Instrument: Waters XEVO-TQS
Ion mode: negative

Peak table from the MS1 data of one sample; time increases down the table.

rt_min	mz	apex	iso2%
5.55	254.862	3.9e6	-
5.55	450.366	3.9e6	-
5.55	254.734	3.5e6	-
5.55	88.214	3.4e6	-
5.55	477.955	2.9e6	-
5.55	120.482	2.6e6	-
5.55	125.668	2.4e6	-
5.55	88.918	2.4e6	-
5.55	137.128	2.1e6	-
5.55	478.787	2.1e6	-
5.55	94.616	1.6e6	-
5.55	137.256	1.2e6	-
5.55	478.723	1.1e6	-
5.55	256.398	1.0e6	-
5.55	479.363	1.0e6	-
5.60	164.593	9.9e6	-
5.60	216.835	6.1e6	-
5.60	216.642	5.9e6	-
5.60	283.414	4.3e6	-
5.60	87.958	3.9e6	-
5.60	165.746	2.6e6	-
5.60	146.859	2.5e6	-
5.60	61.451	2.4e6	-
5.60	147.244	2.1e6	-
5.60	146.923	2.1e6	-
5.60	123.939	2.1e6	-
5.60	169.651	1.6e6	-
5.60	201.150	1.2e6	-
5.60	282.582	1.1e6	-
5.60	125.604	9.8e5	-
5.64	164.529	8.9e6	-
5.64	217.219	7.1e6	-
5.64	450.109	3.6e6	-
5.64	165.426	2.5e6	-
5.64	124.131	2.4e6	-
5.64	88.278	2.2e6	-
5.64	450.814	2.2e6	-
5.64	165.810	2.0e6	-
5.64	165.490	1.9e6	-
5.64	95.128	1.7e6	-
